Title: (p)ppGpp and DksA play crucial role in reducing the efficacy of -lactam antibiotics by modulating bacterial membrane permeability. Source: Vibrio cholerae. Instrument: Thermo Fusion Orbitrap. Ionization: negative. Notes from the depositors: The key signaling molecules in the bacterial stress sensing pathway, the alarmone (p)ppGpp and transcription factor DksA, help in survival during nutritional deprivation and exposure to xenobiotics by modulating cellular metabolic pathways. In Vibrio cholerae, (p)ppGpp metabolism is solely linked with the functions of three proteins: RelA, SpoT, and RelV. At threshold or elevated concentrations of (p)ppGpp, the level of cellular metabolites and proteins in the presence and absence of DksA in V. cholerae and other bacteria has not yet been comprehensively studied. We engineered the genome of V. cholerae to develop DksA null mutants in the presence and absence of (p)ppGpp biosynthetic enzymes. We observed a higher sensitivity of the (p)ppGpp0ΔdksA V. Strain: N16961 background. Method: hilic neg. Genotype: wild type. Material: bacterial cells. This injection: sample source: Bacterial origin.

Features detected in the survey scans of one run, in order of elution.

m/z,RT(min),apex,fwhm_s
132.868,2.15,2.0e4,50
404.632,2.15,1.9e4,16
390.655,2.15,1.9e4,43
240.793,2.15,1.9e4,19
215.129,2.15,1.8e4,9
199.072,2.15,1.7e4,12
320.717,2.15,1.7e4,14
262.759,2.15,1.7e4,23
560.487,2.15,1.7e4,16
245.060,2.15,1.6e4,12
486.554,2.15,1.5e4,16
244.788,2.15,1.2e4,23
388.658,2.15,1.2e4,16
634.419,2.15,1.1e4,44
336.170,2.15,1.0e4,9
412.622,2.15,1.0e4,18
692.378,2.15,1.0e4,44
158.847,2.15,9.4e3,30
708.352,2.15,9.1e3,44
322.115,2.15,8.9e3,12
300.749,2.15,8.0e3,32
623.537,2.15,7.8e3,23
151.040,2.15,6.7e3,108
764.422,2.15,6.5e3,21
331.150,2.15,5.7e3,9
72.993,2.15,5.1e3,7
406.630,2.18,4.5e4,35
316.723,2.18,4.1e4,39
117.929,2.18,3.6e4,19
155.866,2.18,3.2e4,19
130.051,2.18,2.9e4,9
466.585,2.18,2.7e4,18
556.492,2.18,2.5e4,46
325.089,2.18,2.5e4,12
314.726,2.18,2.4e4,21
119.947,2.18,2.3e4,16
554.495,2.18,2.3e4,39
392.653,2.18,1.9e4,18
300.193,2.18,1.9e4,12
464.588,2.18,1.9e4,20
114.934,2.18,1.9e4,18
542.515,2.18,1.7e4,32
540.518,2.18,1.7e4,44
174.957,2.18,1.5e4,9
538.521,2.18,1.5e4,23
706.355,2.18,1.3e4,44
704.357,2.18,1.2e4,32
614.451,2.18,1.2e4,44
688.383,2.18,1.1e4,41
201.802,2.18,1.1e4,27
294.179,2.18,1.0e4,206
118.927,2.18,1.0e4,20
118.041,2.18,9.2e3,44
672.958,2.18,9.1e3,25
262.093,2.18,9.0e3,14
747.519,2.18,8.0e3,28
171.066,2.18,7.8e3,18
83.014,2.18,7.0e3,25
167.837,2.18,6.6e3,44
470.580,2.18,6.3e3,19
154.869,2.18,6.0e3,16
225.186,2.18,5.3e3,19
197.954,2.20,4.6e4,9
179.983,2.20,3.9e4,9
221.950,2.20,3.6e4,9
240.924,2.20,3.2e4,9
78.035,2.20,3.2e4,9
123.022,2.20,2.0e4,11
199.001,2.20,1.5e4,9
478.565,2.20,1.4e4,18
632.422,2.20,1.4e4,44
690.381,2.20,1.3e4,43
98.967,2.20,1.3e4,16
262.013,2.20,1.3e4,7
184.986,2.20,1.3e4,12
204.028,2.20,1.3e4,9
616.448,2.20,1.1e4,37
424.247,2.20,1.1e4,12
242.921,2.20,9.1e3,9
245.151,2.20,8.4e3,14
255.124,2.20,8.4e3,14
702.361,2.20,7.8e3,11
562.484,2.20,7.2e3,12
113.061,2.20,6.2e3,18
988.108,2.20,5.8e3,9
157.863,2.20,5.8e3,11
211.134,2.20,5.4e3,16
282.866,2.23,3.8e4,9
284.863,2.23,3.6e4,9
165.019,2.23,2.5e4,50
190.012,2.23,1.3e4,9
286.861,2.23,1.2e4,9
131.071,2.23,1.2e4,21
186.077,2.23,1.0e4,16
344.099,2.23,9.5e3,7
990.106,2.23,7.3e3,41
156.866,2.23,5.9e3,9
94.030,2.23,5.3e3,7
110.976,2.26,3.9e4,7
115.004,2.26,3.3e4,35
80.965,2.26,2.9e4,9
227.104,2.26,1.6e4,27
468.583,2.26,1.4e4,20
497.277,2.26,1.3e4,9
628.427,2.26,9.9e3,43
544.513,2.26,8.6e3,35
238.049,2.26,8.4e3,12
552.498,2.26,7.6e3,21
257.240,2.26,6.9e3,30
200.174,2.26,6.4e3,20
786.470,2.26,6.2e3,11
179.842,2.26,5.7e3,9
389.291,2.29,3.4e4,23
437.241,2.29,2.5e4,11
558.489,2.29,2.0e4,46
666.060,2.29,1.9e4,11
417.322,2.29,1.9e4,11
144.066,2.29,1.5e4,28
630.425,2.29,1.4e4,46
146.046,2.29,1.2e4,12
184.038,2.29,9.8e3,18
394.650,2.29,9.4e3,43
146.966,2.29,9.1e3,11
184.061,2.29,8.3e3,14
760.454,2.29,7.9e3,27
123.902,2.29,7.5e3,48
214.049,2.29,6.6e3,7
88.040,2.29,6.3e3,25
177.845,2.29,5.5e3,14
348.925,2.29,5.4e3,23
302.746,2.29,5.0e3,18
473.218,2.32,3.6e4,11
171.043,2.32,1.7e4,18
417.251,2.32,1.6e4,9
297.244,2.32,1.3e4,152
232.119,2.32,1.0e4,25
261.893,2.32,9.4e3,43
185.155,2.32,9.2e3,229
330.204,2.32,8.2e3,32
159.103,2.32,6.5e3,18
110.036,2.32,5.5e3,16
598.477,2.32,5.4e3,9
160.061,2.32,5.3e3,16
167.071,2.32,5.2e3,19
267.233,2.32,4.8e3,12
148.061,2.35,1.2e4,16
283.786,2.35,5.9e3,18
217.003,2.38,4.4e4,50
212.968,2.38,3.6e4,11
218.983,2.38,3.4e4,9
239.988,2.38,2.8e4,11
156.007,2.38,2.3e4,9
255.961,2.38,2.1e4,9
230.940,2.38,2.0e4,9
213.125,2.38,1.8e4,14
480.112,2.38,1.7e4,9
290.065,2.38,1.7e4,9
127.015,2.38,1.5e4,14
112.017,2.38,1.5e4,9
229.012,2.38,1.4e4,9
214.966,2.38,1.4e4,9
243.028,2.38,1.4e4,11
181.027,2.38,1.3e4,11
99.045,2.38,1.2e4,18
255.935,2.38,1.1e4,7
181.072,2.38,6.7e3,16
263.890,2.38,6.1e3,41
172.098,2.38,5.7e3,11
213.889,2.41,2.2e4,11
267.024,2.41,2.0e4,9
273.038,2.41,2.0e4,7
215.886,2.41,1.6e4,7
377.084,2.41,1.4e4,11
189.034,2.41,1.2e4,12
134.866,2.41,9.6e3,37
406.949,2.41,6.4e3,48
282.998,2.44,3.9e4,7
195.087,2.44,2.1e4,20
89.035,2.44,1.3e4,12
136.028,2.44,1.2e4,23
414.127,2.44,1.2e4,11
263.019,2.47,2.7e4,16
179.056,2.47,2.4e4,9
125.001,2.47,2.4e4,12
171.027,2.47,2.4e4,14
284.894,2.47,2.3e4,23
187.042,2.47,2.2e4,11
310.822,2.47,1.9e4,14
364.877,2.47,1.8e4,11
92.025,2.47,1.6e4,25
244.968,2.47,1.6e4,14
71.014,2.47,1.5e4,41
290.945,2.47,1.5e4,9
384.755,2.47,1.2e4,14
236.890,2.47,1.2e4,9
221.012,2.47,1.1e4,9
336.952,2.47,1.1e4,12
440.807,2.47,1.0e4,9
452.083,2.47,9.7e3,9
388.749,2.47,8.7e3,12
314.817,2.47,8.7e3,11
241.974,2.47,7.9e3,9
233.008,2.47,7.7e3,20
188.999,2.47,6.5e3,7
344.896,2.47,6.2e3,12
534.617,2.47,6.0e3,11
103.040,2.50,3.3e4,14
281.088,2.50,2.8e4,25
318.873,2.50,1.9e4,21
157.012,2.50,1.9e4,14
312.820,2.50,1.9e4,16
148.980,2.50,1.9e4,16
386.752,2.50,1.7e4,12
366.874,2.50,1.5e4,11
89.014,2.50,1.3e4,9
89.032,2.50,1.1e4,7
325.079,2.50,1.1e4,14
438.810,2.50,1.0e4,7
464.277,2.50,9.6e3,11
370.778,2.50,9.6e3,11
174.002,2.50,9.0e3,20
143.035,2.50,8.7e3,43
238.887,2.50,7.1e3,9
253.827,2.50,6.1e3,21
203.056,2.50,5.5e3,32
356.121,2.53,4.7e4,14
221.067,2.53,3.8e4,30
267.073,2.53,2.1e4,30
189.976,2.53,1.5e4,18
225.063,2.53,1.1e4,14
188.950,2.53,7.9e3,12
536.615,2.53,7.6e3,7
247.045,2.53,7.5e3,14
164.035,2.53,6.6e3,30
284.063,2.56,1.2e4,14
219.845,2.56,9.0e3,43
170.024,2.56,8.8e3,18
185.057,2.56,7.6e3,11
357.719,2.56,6.8e3,28
236.971,2.56,6.7e3,43
230.103,2.56,6.4e3,11
258.819,2.56,6.2e3,30
221.843,2.56,6.0e3,41
264.073,2.56,6.0e3,16
462.682,2.56,5.1e3,9
625.506,2.56,5.0e3,12
256.822,2.56,4.9e3,20
433.649,2.56,4.6e3,11
161.045,2.59,3.9e4,32
282.897,2.59,3.4e4,23
259.816,2.59,3.2e4,44
320.870,2.59,2.1e4,23
231.045,2.59,2.0e4,11
149.045,2.59,1.8e4,32
234.976,2.59,1.7e4,46
202.987,2.59,1.6e4,44
135.971,2.59,1.3e4,50
201.026,2.59,1.2e4,46
304.896,2.59,1.1e4,23
436.002,2.59,1.0e4,34
219.087,2.59,8.9e3,7
322.868,2.59,8.8e3,20
190.861,2.59,7.5e3,44
222.968,2.59,7.1e3,23
254.968,2.59,7.0e3,21
507.937,2.59,6.7e3,28
158.127,2.59,6.1e3,46
286.891,2.59,6.0e3,16
674.407,2.59,5.2e3,18
162.042,2.62,3.9e4,9
112.051,2.62,2.6e4,21
286.177,2.62,1.8e4,12
215.140,2.62,1.6e4,11
240.065,2.62,1.6e4,25
232.976,2.62,1.3e4,46
266.923,2.62,1.3e4,20
302.899,2.62,1.1e4,20
360.998,2.62,9.4e3,16
255.124,2.62,9.3e3,27
387.091,2.62,8.8e3,20
112.988,2.62,7.0e3,44
361.713,2.62,6.3e3,39
382.886,2.62,6.2e3,46
306.058,2.65,3.3e4,20
173.005,2.65,1.9e4,21
303.083,2.65,1.5e4,20
210.961,2.65,1.1e4,14
172.947,2.65,9.4e3,23
583.867,2.65,6.1e3,16
124.040,2.65,5.1e3,20
208.964,2.68,3.6e4,16
222.023,2.68,1.8e4,11
327.114,2.68,1.5e4,27
218.993,2.68,1.3e4,16
422.072,2.68,9.7e3,30
268.920,2.68,9.4e3,20
192.990,2.68,9.3e3,20
285.784,2.68,6.7e3,34
225.186,2.68,5.7e3,51
267.233,2.68,5.6e3,18
398.028,2.71,1.7e4,23
289.068,2.71,1.2e4,20
227.033,2.71,1.1e4,23
132.012,2.71,9.6e3,12
518.163,2.71,8.7e3,9
314.885,2.71,7.3e3,20
342.726,2.71,6.6e3,12
988.108,2.71,6.3e3,23
358.827,2.71,6.2e3,11
110.025,2.71,5.7e3,23
102.957,2.74,1.9e4,20
495.891,2.74,1.6e4,11
434.004,2.74,1.3e4,34
408.056,2.74,1.2e4,21
268.793,2.74,1.2e4,18
276.825,2.74,1.1e4,18
571.821,2.74,1.1e4,11
434.935,2.74,1.0e4,7
275.090,2.74,9.1e3,11
359.716,2.74,8.5e3,44
405.985,2.74,8.4e3,7
278.822,2.74,7.2e3,20
169.877,2.74,7.2e3,44
430.110,2.74,7.1e3,27
599.196,2.74,6.7e3,7
436.932,2.74,6.3e3,11
478.294,2.74,5.4e3,11
144.923,2.74,5.2e3,11
340.729,2.74,5.2e3,9
235.983,2.74,4.8e3,9
266.090,2.77,3.8e4,27
421.959,2.77,2.9e4,11
151.026,2.77,2.7e4,7
91.003,2.77,2.1e4,23
358.055,2.77,1.9e4,9
497.888,2.77,1.8e4,11
372.070,2.77,1.7e4,11
332.052,2.77,1.5e4,11
137.918,2.77,1.1e4,28
499.886,2.77,8.8e3,9
645.754,2.77,7.9e3,7
384.003,2.77,6.8e3,11
366.770,2.77,6.3e3,11
356.018,2.77,6.1e3,7
213.880,2.77,5.5e3,12
661.461,2.77,4.9e3,14
135.921,2.80,3.8e4,28
103.004,2.80,2.7e4,32
202.072,2.80,2.7e4,9
300.869,2.80,1.4e4,18
411.108,2.80,1.4e4,11
329.085,2.80,1.3e4,23
266.796,2.80,1.2e4,14
162.940,2.80,8.0e3,14
280.812,2.80,7.4e3,12
104.954,2.80,7.1e3,12
986.111,2.80,6.7e3,41
303.064,2.80,6.6e3,18
270.791,2.80,6.0e3,9
702.360,2.80,6.0e3,14
302.867,2.80,5.8e3,7
376.799,2.80,5.6e3,11
760.454,2.80,5.2e3,11
509.579,2.80,4.8e3,28
120.929,2.80,4.7e3,11
357.215,2.83,3.5e4,12
120.928,2.83,2.4e4,21
326.209,2.83,1.1e4,12
290.841,2.83,1.0e4,20
251.079,2.83,1.0e4,27
292.838,2.83,9.1e3,20
179.045,2.83,8.7e3,16
146.966,2.83,8.3e3,23
310.898,2.83,7.4e3,12
324.914,2.83,6.0e3,16
145.950,2.83,5.5e3,11
384.831,2.83,4.7e3,9
478.390,2.86,4.1e4,9
464.375,2.86,2.3e4,7
316.188,2.86,1.5e4,18
968.519,2.86,9.1e3,11
175.061,2.86,8.9e3,20
701.995,2.86,8.8e3,28
226.937,2.86,7.6e3,18
88.040,2.88,4.5e4,7
292.036,2.88,4.1e4,7
302.172,2.88,4.1e4,9
99.009,2.88,3.7e4,7
229.156,2.88,3.6e4,7
197.009,2.88,1.6e4,9
165.077,2.88,1.3e4,23
254.968,2.88,8.3e3,108
453.228,2.88,7.6e3,25
103.040,2.91,4.0e4,7
201.124,2.91,3.6e4,7
189.040,2.91,3.3e4,9
272.162,2.91,2.9e4,7
163.061,2.91,2.9e4,11
129.019,2.91,2.4e4,16
185.022,2.91,2.4e4,9
